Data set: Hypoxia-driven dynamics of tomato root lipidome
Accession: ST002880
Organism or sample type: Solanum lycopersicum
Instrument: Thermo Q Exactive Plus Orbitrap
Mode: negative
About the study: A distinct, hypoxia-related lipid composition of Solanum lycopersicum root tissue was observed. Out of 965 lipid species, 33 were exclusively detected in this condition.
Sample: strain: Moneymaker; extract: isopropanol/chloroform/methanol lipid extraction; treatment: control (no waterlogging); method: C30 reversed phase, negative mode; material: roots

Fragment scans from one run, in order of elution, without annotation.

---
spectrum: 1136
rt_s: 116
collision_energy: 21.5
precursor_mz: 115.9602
moz: [99.924, 115.957]
relInt: [100, 6]

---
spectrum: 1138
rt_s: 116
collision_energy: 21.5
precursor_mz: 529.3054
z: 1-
moz: [120.968, 123.087, 222.822, 529.305]
relInt: [1, 1, 1, 100]

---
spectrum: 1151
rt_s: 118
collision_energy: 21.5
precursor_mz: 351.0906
moz: [75.057, 84.017, 91.884, 96.958, 99.924, 131.914, 157.838, 213.847, 227.202, 351.091]
relInt: [3, 3, 3, 23, 32, 100, 3, 3, 6, 6]

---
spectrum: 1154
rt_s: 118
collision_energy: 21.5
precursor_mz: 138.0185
moz: [107.988, 108.020, 138.018]
relInt: [5, 8, 100]

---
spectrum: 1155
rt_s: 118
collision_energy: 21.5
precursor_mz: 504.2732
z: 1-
moz: [56.035, 168.042, 242.080, 279.233]
relInt: [1, 1, 3, 100]

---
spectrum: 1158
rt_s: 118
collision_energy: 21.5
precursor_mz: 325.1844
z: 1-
moz: [183.014, 325.184]
relInt: [1, 100]

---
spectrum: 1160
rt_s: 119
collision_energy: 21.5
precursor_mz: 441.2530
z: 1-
moz: [150.046, 154.894, 278.746, 293.179, 349.101, 431.322, 441.253]
relInt: [1, 1, 1, 5, 1, 1, 100]

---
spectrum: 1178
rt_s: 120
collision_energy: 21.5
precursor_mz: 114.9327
moz: [58.050, 68.994, 71.012, 71.049, 97.930, 99.924, 114.933]
relInt: [1, 9, 1, 2, 10, 83, 100]

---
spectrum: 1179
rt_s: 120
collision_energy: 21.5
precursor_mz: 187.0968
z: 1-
moz: [59.012, 70.904, 97.930, 99.924, 113.925, 115.919, 125.059, 125.096, 126.099, 142.897, 142.927, 143.898, 158.892, 159.893, 169.087, 187.097]
relInt: [2, 8, 4, 4, 7, 2, 2, 48, 3, 4, 2, 5, 6, 9, 2, 100]

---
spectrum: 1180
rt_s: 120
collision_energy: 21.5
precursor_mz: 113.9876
moz: [67.071, 68.994, 69.998, 87.953, 89.868, 97.930, 113.988]
relInt: [3, 100, 82, 4, 3, 56, 20]

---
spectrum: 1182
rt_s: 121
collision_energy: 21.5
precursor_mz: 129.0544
moz: [69.951, 84.983, 85.028, 99.924, 100.882, 129.055]
relInt: [100, 24, 19, 31, 9, 17]

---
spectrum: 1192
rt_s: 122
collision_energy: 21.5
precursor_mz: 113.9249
moz: [56.034, 68.994, 69.998, 97.930, 113.925]
relInt: [1, 17, 16, 13, 100]

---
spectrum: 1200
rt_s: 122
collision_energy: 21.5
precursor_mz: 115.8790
moz: [99.924, 115.880]
relInt: [100, 6]

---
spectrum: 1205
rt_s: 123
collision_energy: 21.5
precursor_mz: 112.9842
moz: [68.994, 112.984]
relInt: [100, 10]

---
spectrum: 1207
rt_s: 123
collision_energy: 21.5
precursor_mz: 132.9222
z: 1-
moz: [100.932, 115.919, 116.919, 132.922]
relInt: [9, 100, 3, 20]

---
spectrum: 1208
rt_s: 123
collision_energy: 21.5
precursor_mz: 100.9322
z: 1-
moz: [69.029, 69.034, 83.929, 100.932]
relInt: [3, 6, 1, 100]

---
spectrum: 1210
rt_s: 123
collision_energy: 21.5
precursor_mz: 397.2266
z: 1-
moz: [69.750, 397.227]
relInt: [2, 100]

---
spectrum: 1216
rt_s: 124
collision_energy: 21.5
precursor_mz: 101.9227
moz: [83.929, 99.924, 101.923]
relInt: [2, 100, 36]

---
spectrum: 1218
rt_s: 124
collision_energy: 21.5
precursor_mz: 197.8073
moz: [133.001, 160.840, 162.838, 197.807]
relInt: [3, 10, 27, 100]

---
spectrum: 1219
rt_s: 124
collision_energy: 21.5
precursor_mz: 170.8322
moz: [59.934, 105.125, 109.065, 121.850, 127.075, 127.111, 138.168, 170.832]
relInt: [7, 7, 9, 8, 74, 19, 8, 100]

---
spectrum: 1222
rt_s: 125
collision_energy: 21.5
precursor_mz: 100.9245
moz: [99.924, 100.897, 100.903, 100.925, 100.932, 100.964]
relInt: [39, 1, 1, 44, 100, 1]

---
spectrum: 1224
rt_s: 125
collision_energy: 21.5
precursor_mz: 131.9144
moz: [70.620, 99.924, 100.932, 115.919]
relInt: [6, 9, 6, 100]

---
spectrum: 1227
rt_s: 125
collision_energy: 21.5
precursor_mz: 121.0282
moz: [71.916, 94.029, 121.028]
relInt: [2, 4, 100]

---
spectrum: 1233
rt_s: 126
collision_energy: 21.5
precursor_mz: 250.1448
moz: [70.978, 103.918, 129.018, 159.029, 222.197, 250.145]
relInt: [3, 4, 3, 2, 2, 100]

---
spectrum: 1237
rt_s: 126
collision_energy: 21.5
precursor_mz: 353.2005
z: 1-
moz: [70.191, 353.201]
relInt: [1, 100]

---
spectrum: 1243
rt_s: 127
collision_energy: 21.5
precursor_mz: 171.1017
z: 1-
moz: [70.883, 97.930, 99.080, 113.925, 114.932, 115.919, 127.075, 127.112, 169.092, 171.102]
relInt: [16, 4, 3, 8, 7, 4, 28, 5, 3, 100]

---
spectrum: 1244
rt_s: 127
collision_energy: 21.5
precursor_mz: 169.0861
moz: [55.921, 70.911, 71.049, 97.065, 123.080, 125.060, 125.096, 134.894, 141.091, 169.086]
relInt: [3, 4, 6, 5, 4, 8, 100, 9, 4, 41]

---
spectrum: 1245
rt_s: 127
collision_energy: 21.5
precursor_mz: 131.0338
moz: [66.902, 70.924, 74.988, 74.992, 77.971, 85.065, 87.044, 98.938, 99.924, 113.925, 131.034]
relInt: [4, 26, 5, 4, 4, 10, 31, 4, 42, 100, 15]

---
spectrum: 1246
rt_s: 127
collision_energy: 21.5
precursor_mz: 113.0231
moz: [68.994, 69.714]
relInt: [100, 2]

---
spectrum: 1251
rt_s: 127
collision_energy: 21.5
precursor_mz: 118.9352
moz: [99.924, 100.924, 101.923]
relInt: [70, 100, 76]

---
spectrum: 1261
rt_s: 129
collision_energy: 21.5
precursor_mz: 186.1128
moz: [80.953, 99.925, 125.096, 127.888, 139.888, 158.892, 169.086, 186.113]
relInt: [3, 4, 100, 6, 4, 11, 5, 90]

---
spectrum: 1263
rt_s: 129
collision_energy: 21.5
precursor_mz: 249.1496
moz: [69.880, 101.890, 112.984, 124.001, 152.867, 154.973, 163.147, 168.817, 236.091, 249.150]
relInt: [35, 3, 6, 3, 3, 3, 3, 3, 4, 100]

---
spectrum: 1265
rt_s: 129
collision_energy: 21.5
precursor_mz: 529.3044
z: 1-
moz: [113.023, 139.070, 154.884, 210.852, 219.833, 251.950, 279.232, 318.696, 529.305]
relInt: [2, 2, 2, 2, 2, 2, 3, 2, 100]

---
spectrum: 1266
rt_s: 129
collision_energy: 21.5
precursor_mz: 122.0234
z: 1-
moz: [50.114, 64.222, 70.651, 75.842, 94.028, 104.588, 122.023]
relInt: [9, 9, 64, 9, 45, 8, 100]

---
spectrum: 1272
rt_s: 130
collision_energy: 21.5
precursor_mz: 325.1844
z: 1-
moz: [183.013, 325.184]
relInt: [1, 100]

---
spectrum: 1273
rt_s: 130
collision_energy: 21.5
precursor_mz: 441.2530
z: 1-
moz: [154.894, 293.179, 349.100, 441.253]
relInt: [1, 6, 1, 100]

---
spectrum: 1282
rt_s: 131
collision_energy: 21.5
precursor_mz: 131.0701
moz: [57.987, 85.064, 87.044, 98.938, 99.924, 113.925, 124.062, 131.070]
relInt: [5, 11, 28, 7, 67, 100, 4, 18]

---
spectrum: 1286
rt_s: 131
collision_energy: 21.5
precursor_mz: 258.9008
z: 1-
moz: [99.924, 200.858]
relInt: [6, 100]

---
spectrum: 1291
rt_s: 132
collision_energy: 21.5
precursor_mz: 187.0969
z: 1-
moz: [59.012, 70.903, 70.907, 97.930, 99.924, 113.925, 115.919, 116.927, 125.096, 126.099, 142.897, 142.927, 143.071, 143.898, 158.892, 159.893, 169.086, 187.097]
relInt: [3, 4, 7, 3, 5, 8, 4, 3, 53, 2, 3, 2, 2, 5, 6, 8, 2, 100]

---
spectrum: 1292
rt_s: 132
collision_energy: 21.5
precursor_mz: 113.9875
moz: [68.994, 69.998, 97.930, 113.988]
relInt: [100, 80, 50, 15]

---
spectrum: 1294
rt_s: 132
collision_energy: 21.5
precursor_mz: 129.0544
moz: [78.936, 84.983, 85.028, 99.924, 129.054]
relInt: [24, 37, 60, 100, 27]

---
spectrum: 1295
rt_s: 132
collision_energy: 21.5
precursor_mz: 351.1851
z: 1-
moz: [62.945, 96.959, 118.973, 215.880, 227.201, 351.185]
relInt: [3, 56, 4, 4, 8, 100]

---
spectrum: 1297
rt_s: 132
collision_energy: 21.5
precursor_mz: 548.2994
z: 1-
moz: [65.975, 91.005, 279.202, 279.233, 347.722, 375.011, 441.735, 513.560, 548.299]
relInt: [3, 2, 2, 100, 3, 3, 3, 3, 39]

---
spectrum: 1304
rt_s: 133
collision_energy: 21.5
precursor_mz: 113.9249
moz: [68.994, 69.998, 73.898, 97.930, 103.889, 113.925]
relInt: [20, 20, 1, 13, 1, 100]

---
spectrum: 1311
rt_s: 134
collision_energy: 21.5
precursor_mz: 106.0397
moz: [56.947, 65.013, 89.924, 106.039]
relInt: [27, 44, 35, 100]

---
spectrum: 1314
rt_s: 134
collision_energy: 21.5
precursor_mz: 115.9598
moz: [99.924, 115.960]
relInt: [100, 6]

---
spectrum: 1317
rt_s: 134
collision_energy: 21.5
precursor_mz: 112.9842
moz: [68.994, 71.046, 112.984]
relInt: [100, 1, 10]

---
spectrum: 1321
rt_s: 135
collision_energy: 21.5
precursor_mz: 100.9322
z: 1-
moz: [99.924, 100.925, 100.932, 100.961, 100.967]
relInt: [30, 37, 100, 1, 1]

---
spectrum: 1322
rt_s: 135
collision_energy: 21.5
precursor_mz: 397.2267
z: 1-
moz: [69.747, 397.226]
relInt: [3, 100]

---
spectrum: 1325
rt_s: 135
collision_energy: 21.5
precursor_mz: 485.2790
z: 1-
moz: [53.918, 53.921, 234.187, 454.404, 485.279]
relInt: [1, 6, 1, 1, 100]

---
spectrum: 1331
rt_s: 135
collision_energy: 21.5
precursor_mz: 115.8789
moz: [99.924, 115.878]
relInt: [100, 6]

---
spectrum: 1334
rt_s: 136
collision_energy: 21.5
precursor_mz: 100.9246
moz: [83.929, 100.925]
relInt: [1, 100]

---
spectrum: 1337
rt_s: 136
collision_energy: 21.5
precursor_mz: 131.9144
moz: [99.924, 100.932, 115.919]
relInt: [10, 5, 100]

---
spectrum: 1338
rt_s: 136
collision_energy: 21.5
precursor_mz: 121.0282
moz: [74.104, 94.029, 97.867, 121.028]
relInt: [2, 3, 2, 100]

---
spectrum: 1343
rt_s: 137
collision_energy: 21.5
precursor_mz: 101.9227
moz: [83.929, 99.924, 101.923]
relInt: [1, 100, 36]

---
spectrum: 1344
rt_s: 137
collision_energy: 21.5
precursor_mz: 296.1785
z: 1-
moz: [136.890, 160.201, 200.858, 201.122, 278.728, 296.179]
relInt: [2, 2, 3, 2, 2, 100]

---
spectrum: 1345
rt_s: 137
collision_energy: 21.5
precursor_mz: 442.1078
moz: [94.925, 253.775, 293.179, 294.183, 398.120, 410.693]
relInt: [4, 3, 100, 10, 4, 3]

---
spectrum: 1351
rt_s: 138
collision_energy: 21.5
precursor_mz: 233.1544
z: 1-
moz: [71.088, 83.049, 233.154]
relInt: [1, 2, 100]

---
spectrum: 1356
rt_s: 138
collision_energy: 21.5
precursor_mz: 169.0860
moz: [71.049, 97.064, 123.081, 125.060, 125.096, 169.086]
relInt: [8, 4, 4, 7, 100, 40]

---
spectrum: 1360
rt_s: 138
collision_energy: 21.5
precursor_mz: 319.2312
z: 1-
moz: [50.973, 170.832, 200.141, 225.799, 243.813, 319.231]
relInt: [1, 2, 2, 2, 3, 100]
